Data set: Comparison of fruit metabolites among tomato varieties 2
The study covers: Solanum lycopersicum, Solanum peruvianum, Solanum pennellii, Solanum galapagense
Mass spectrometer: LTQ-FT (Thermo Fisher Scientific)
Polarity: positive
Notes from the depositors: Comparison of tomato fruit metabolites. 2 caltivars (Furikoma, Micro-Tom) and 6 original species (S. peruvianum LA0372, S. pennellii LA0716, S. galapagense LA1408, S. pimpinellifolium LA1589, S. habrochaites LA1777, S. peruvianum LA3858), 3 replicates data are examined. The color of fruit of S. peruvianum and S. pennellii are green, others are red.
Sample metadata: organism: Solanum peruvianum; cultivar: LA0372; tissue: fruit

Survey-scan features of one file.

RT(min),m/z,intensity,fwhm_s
18.56,404.228,2.7e4,18
18.56,522.197,1.9e4,8
18.56,142.098,7.7e3,32
18.59,1118.723,2.2e4,51
18.59,469.301,9.6e3,24
18.62,266.233,3.5e4,23
18.62,445.129,2.0e4,8
18.62,224.186,1.5e4,79
18.69,324.207,9.3e3,19
18.69,609.299,8.5e3,62
18.72,457.154,5.3e4,5
18.72,933.267,3.3e4,13
18.72,810.899,2.0e4,112
18.72,818.414,1.3e4,58
18.72,309.998,1.1e4,21
18.72,610.295,9.4e3,24
18.74,541.279,2.8e4,16
18.74,619.209,2.3e4,7
18.74,295.103,2.1e4,7
18.74,1080.558,2.0e4,11
18.74,949.262,1.2e4,11
18.74,624.395,1.1e4,11
18.74,810.433,1.1e4,106
18.74,540.604,9.4e3,23
18.77,430.191,1.4e4,7
18.77,610.396,1.1e4,7
18.80,963.279,5.4e4,7
18.80,236.114,1.0e4,51
18.83,381.036,1.7e4,90
18.86,723.824,3.1e4,11
18.90,540.947,3.7e4,74
18.90,541.281,1.8e4,10
18.90,810.883,1.0e4,39
18.94,377.042,5.1e4,57
18.94,811.920,3.4e4,39
18.94,990.491,2.8e4,13
18.94,609.291,2.5e4,30
18.94,309.998,1.3e4,15
18.94,207.159,1.3e4,47
18.94,239.212,1.2e4,26
18.97,353.145,2.6e4,7
18.97,625.177,2.0e4,9
18.97,473.159,7.2e3,15
18.99,473.166,3.7e4,18
18.99,266.233,3.1e4,18
18.99,818.915,1.3e4,36
19.02,415.124,3.0e4,15
19.02,492.180,2.3e4,6
19.02,198.185,1.5e4,107
19.02,308.001,1.2e4,58
19.04,478.172,1.2e4,17
19.10,1098.537,2.4e4,8
19.10,549.762,1.6e4,10
19.13,143.118,1.4e4,34
19.15,667.190,3.1e4,9
19.15,934.175,6.8e3,12
19.18,968.309,4.7e4,9
19.18,294.264,2.1e4,66
19.18,612.210,1.3e4,20
19.21,846.450,2.3e4,9
19.24,651.803,3.9e4,9
19.24,533.775,3.5e4,6
19.24,610.396,3.4e4,9
19.24,1446.644,2.9e4,7
19.24,195.088,1.6e4,12
19.27,539.619,1.3e4,18
19.27,391.285,1.3e4,24
19.37,238.071,5.4e4,9
19.37,963.252,1.5e4,9
19.40,325.186,3.7e4,8
19.40,829.414,1.6e4,15
19.40,382.030,1.4e4,68
19.40,324.207,8.5e3,15
19.43,295.103,1.3e4,13
19.46,533.251,3.5e4,6
19.46,249.206,3.3e4,19
19.46,609.301,7.8e3,25
19.49,445.129,4.0e4,8
19.49,641.790,2.5e4,23
19.49,462.162,2.3e4,13
19.49,195.088,1.7e4,41
19.53,716.826,3.8e4,10
19.53,266.233,3.4e4,62
19.53,826.425,2.2e4,10
19.56,669.205,4.1e4,11
19.56,540.756,2.5e4,11
19.62,540.948,3.5e4,36
19.62,143.118,1.4e4,21
19.68,968.814,1.5e4,9
19.71,856.729,4.4e4,9
19.71,576.777,2.7e4,9
19.71,643.312,2.6e4,13
19.71,1122.540,2.6e4,11
19.71,946.937,2.0e4,11
19.71,1124.554,1.7e4,12
19.71,236.115,1.6e4,13
19.75,249.206,3.3e4,37
19.75,828.476,1.2e4,27
19.78,295.103,2.7e4,24
19.81,415.124,3.0e4,6
19.81,541.282,2.4e4,10
19.81,376.046,9.9e3,65
19.85,951.282,5.0e4,8
19.85,562.780,2.2e4,14
19.88,377.042,4.1e4,20
19.91,534.293,4.3e4,8
19.91,525.770,3.4e4,6
19.95,1108.565,4.8e4,12
19.95,610.215,9.3e3,16
20.02,534.269,4.9e4,6
20.05,622.360,4.0e4,7
20.08,473.203,4.7e4,9
20.08,236.184,4.5e4,39
20.14,377.042,4.5e4,9
20.14,458.159,2.9e4,11
20.14,534.786,1.4e4,11
20.17,369.116,4.6e4,10
20.17,533.252,3.1e4,8
20.17,195.088,1.2e4,17
20.21,462.316,4.0e4,6
20.21,295.103,2.8e4,13
20.21,198.185,1.4e4,13
20.27,933.268,5.2e4,18
20.27,235.182,2.7e4,19
20.27,224.186,1.4e4,95
20.30,771.215,3.0e4,8
20.30,1118.727,2.4e4,19
20.30,376.042,2.3e4,99
20.30,381.036,1.6e4,32
20.30,380.037,7.9e3,16
20.33,377.042,5.2e4,12
20.33,560.762,2.9e4,8
20.33,610.213,9.4e3,12
20.37,195.088,1.5e4,19
20.40,548.763,2.1e4,12
20.40,252.089,1.7e4,10
20.40,473.195,1.5e4,11
20.43,253.090,4.0e4,8
20.43,294.264,1.4e4,13
20.46,308.001,1.3e4,17
20.46,612.209,1.2e4,32
20.46,609.300,1.1e4,28
20.50,379.039,5.1e4,21
20.50,249.206,3.3e4,30
20.50,810.936,9.8e3,34
20.50,199.030,9.8e3,9
20.56,504.333,4.8e4,5
20.56,828.440,2.4e4,7
20.56,457.149,1.8e4,15
20.56,325.113,1.0e4,11
20.59,933.268,4.3e4,17
20.59,960.483,2.7e4,7
20.62,810.385,1.6e4,17
20.65,377.042,4.7e4,16
20.71,1103.704,8.3e3,7
20.74,143.118,1.4e4,57
20.77,236.184,5.0e4,26
20.77,451.124,4.2e4,10
20.77,462.191,1.7e4,15
20.77,294.264,1.5e4,15
20.84,379.039,4.7e4,24
20.84,235.179,3.5e4,70
20.84,1118.725,2.9e4,19
20.84,818.414,1.5e4,22
20.84,573.364,1.1e4,8
20.87,309.998,8.9e3,47
20.87,610.213,8.4e3,13
20.96,619.211,4.2e4,14
20.99,457.166,1.4e4,9
20.99,473.199,8.2e3,19
20.99,235.190,5.5e3,16
21.05,473.203,3.4e4,9
21.05,195.088,1.6e4,35
21.05,143.118,1.0e4,15
21.08,541.267,2.1e4,8
21.08,810.899,1.5e4,13
21.11,379.039,4.3e4,12
21.11,469.354,2.4e4,25
21.11,294.264,1.8e4,43
21.11,207.159,1.0e4,85
21.14,249.206,3.3e4,53
21.14,891.496,3.1e4,6
21.14,1347.646,2.9e4,6
21.14,198.185,1.6e4,61
21.18,378.040,2.4e4,21
21.18,1119.727,1.6e4,39
21.25,379.039,5.1e4,29
21.28,377.042,5.3e4,32
21.28,252.087,4.2e4,10
21.28,1092.525,2.0e4,14
21.28,557.369,1.3e4,42
21.31,1349.658,4.3e4,8
21.31,559.385,1.4e4,44
21.31,309.998,1.3e4,44
21.31,610.212,8.7e3,43
21.31,541.374,5.4e3,12
21.35,236.184,4.6e4,23
21.35,252.217,1.2e4,12
21.35,1195.586,9.0e3,14
21.35,199.029,8.2e3,12
